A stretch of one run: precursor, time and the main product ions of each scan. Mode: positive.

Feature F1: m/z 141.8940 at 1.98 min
mz | Height
:--- | :---
60.9882 | 127
69.8841 | 45
82.9364 | 56
85.0098 | 45
85.0252 | 72
95.0111 | 67
100.9582 | 110
101.9629 | 48
101.9864 | 45
102.0131 | 999
102.0212 | 196
102.9527 | 48
103.9548 | 83
115.0475 | 51
120.0236 | 102
124.0237 | 83
127.0438 | 36
127.0559 | 56

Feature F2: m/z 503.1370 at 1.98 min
mz | Height
:--- | :---
128.9674 | 234
141.0523 | 228
153.0534 | 341
231.0380 | 999
231.0501 | 588
242.0521 | 365
252.0060 | 288
252.9688 | 258
260.9929 | 315
273.9371 | 353
280.0370 | 246
313.9859 | 377
317.0028 | 234
332.0078 | 246
332.9710 | 300
346.0074 | 270
347.0283 | 305
349.9595 | 347
377.0292 | 234
419.1194 | 423
429.0409 | 225
441.0832 | 533
445.0740 | 527
447.0796 | 240
459.0483 | 302
461.9449 | 419
484.0245 | 228
503.1424 | 251

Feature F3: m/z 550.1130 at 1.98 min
mz | Height
:--- | :---
173.9614 | 261
199.9700 | 285
223.9743 | 261
239.0103 | 223
292.1738 | 204
315.0592 | 237
335.0352 | 999
336.0441 | 247
359.0356 | 232
363.0271 | 465
364.0065 | 484
379.0153 | 540
403.0647 | 221
404.0280 | 290
404.0585 | 408
413.0495 | 417
425.0201 | 237
431.9908 | 261
438.0880 | 470
442.9995 | 341
443.0354 | 356
449.0862 | 536
457.0291 | 218
462.0294 | 237
467.1245 | 209
471.0089 | 664
517.0892 | 413
532.0157 | 350

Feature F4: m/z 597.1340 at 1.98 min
mz | Height
:--- | :---
307.0406 | 114
335.0337 | 359
347.0301 | 148
349.0114 | 104
363.0302 | 202
364.0312 | 149
373.0455 | 104
375.0381 | 189
377.0436 | 104
391.0262 | 999
392.0273 | 192
393.0361 | 102
401.0448 | 114
403.0161 | 162
403.0580 | 197
405.0390 | 150
417.0402 | 154
429.0399 | 126
431.0557 | 157
433.0365 | 124
443.0560 | 93
447.0499 | 93
459.0463 | 282
477.0587 | 282
478.0669 | 180
479.0756 | 164
495.0713 | 157
519.0703 | 147

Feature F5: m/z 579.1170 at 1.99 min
mz | Height
:--- | :---
307.0382 | 112
317.0233 | 76
319.0401 | 134
335.0351 | 557
359.0308 | 173
363.0290 | 140
363.0488 | 101
373.0489 | 136
375.0171 | 91
375.0363 | 162
375.0653 | 187
376.0294 | 192
385.0487 | 84
391.0241 | 999
392.0274 | 259
393.0244 | 80
403.0599 | 300
409.0307 | 168
429.0383 | 204
430.0380 | 78
431.0565 | 241
433.0368 | 89
443.0512 | 120
459.0494 | 429
461.0545 | 74
477.0622 | 491
478.0641 | 107
519.0746 | 99

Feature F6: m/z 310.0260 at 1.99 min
mz | Height
:--- | :---
146.9816 | 67
152.0475 | 221
178.0444 | 81
180.0438 | 229
180.0889 | 85
190.0646 | 197
191.0357 | 323
195.0354 | 90
207.0283 | 229
207.0639 | 110
208.0385 | 106
208.0650 | 78
218.0552 | 145
221.0439 | 113
236.0701 | 597
246.0464 | 155
248.0395 | 97
249.0408 | 82
264.0608 | 999
264.0940 | 74
265.0672 | 94
274.0475 | 252
275.0535 | 341
291.0086 | 74
292.0608 | 531
293.0240 | 279
294.0197 | 80
294.0328 | 82

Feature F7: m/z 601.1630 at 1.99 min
mz | Height
:--- | :---
171.0237 | 159
213.0308 | 209
213.2544 | 97
231.0437 | 169
290.0399 | 143
312.9608 | 110
328.0735 | 102
334.0076 | 138
359.0342 | 683
360.0391 | 142
371.0401 | 319
373.0409 | 97
376.0287 | 272
377.0443 | 999
378.0445 | 274
389.0411 | 189
391.0480 | 110
394.0501 | 100
403.0565 | 114
415.0604 | 204
427.0551 | 184
445.0680 | 143
457.0651 | 100
463.0632 | 182
463.0840 | 383
481.0938 | 118
505.0909 | 105
523.1100 | 124

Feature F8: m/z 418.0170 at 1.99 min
mz | Height
:--- | :---
87.0004 | 211
150.0291 | 160
159.0334 | 260
173.0141 | 282
183.0258 | 252
187.0146 | 187
187.0280 | 205
201.0092 | 289
204.0488 | 166
211.0572 | 160
215.0256 | 179
256.0624 | 313
263.0536 | 327
286.0807 | 430
287.0298 | 158
287.0786 | 213
288.0702 | 235
293.0237 | 430
303.0121 | 540
305.0541 | 277
321.0166 | 999
331.0237 | 163
347.0358 | 180
358.9967 | 207
361.0129 | 681
377.0067 | 833
379.0305 | 158
403.0300 | 250

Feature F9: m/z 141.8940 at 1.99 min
mz | Height
:--- | :---
60.9790 | 41
60.9876 | 266
61.9278 | 58
78.9977 | 61
85.0219 | 50
85.0303 | 111
99.9617 | 66
100.9507 | 79
101.9902 | 170
102.0127 | 999
115.0503 | 90
124.9170 | 74

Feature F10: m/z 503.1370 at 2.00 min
mz | Height
:--- | :---
145.0058 | 216
145.9699 | 131
182.9700 | 148
186.9794 | 134
188.9762 | 227
199.9855 | 155
231.0454 | 999
253.0030 | 216
256.9789 | 161
280.0826 | 234
324.0335 | 144
326.8653 | 137
330.2477 | 223
335.0276 | 134
337.9471 | 313
350.9637 | 168
372.0989 | 196
377.0505 | 148
397.0649 | 162
403.2347 | 316
405.0381 | 154
409.0723 | 131
419.0672 | 150
419.0972 | 192
431.0608 | 316
439.9865 | 268
461.1343 | 131
486.0371 | 265

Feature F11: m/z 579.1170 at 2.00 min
mz | Height
:--- | :---
195.9801 | 85
307.0394 | 106
319.0377 | 82
335.0302 | 497
336.0435 | 85
359.0335 | 73
363.0298 | 120
373.0199 | 63
375.0321 | 166
375.0669 | 128
376.0378 | 128
377.0424 | 74
391.0226 | 999
392.0278 | 199
403.0311 | 71
403.0594 | 286
404.0583 | 70
409.0335 | 113
413.0435 | 93
429.0337 | 188
431.0544 | 191
443.0549 | 94
459.0498 | 323
460.0573 | 107
477.0594 | 301
478.0659 | 84
479.0750 | 80
495.0573 | 68

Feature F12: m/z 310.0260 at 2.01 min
mz | Height
:--- | :---
137.0206 | 38
152.0502 | 118
153.0538 | 72
178.0753 | 42
180.0401 | 92
180.0882 | 128
190.0539 | 39
191.0319 | 106
207.0260 | 232
207.0401 | 93
207.0662 | 70
208.0369 | 90
209.0367 | 34
221.0445 | 88
236.0561 | 83
236.0720 | 112
246.0502 | 93
264.0628 | 999
265.0453 | 45
265.0669 | 124
274.0470 | 135
274.0755 | 36
275.0529 | 60
275.0667 | 60
283.0333 | 75
292.0574 | 294
293.0219 | 297
294.0250 | 42

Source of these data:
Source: Lecanicillium psalliotae
Mass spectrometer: Xevo TQ MS
Sample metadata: medium: brown rice; strain: H35
Study: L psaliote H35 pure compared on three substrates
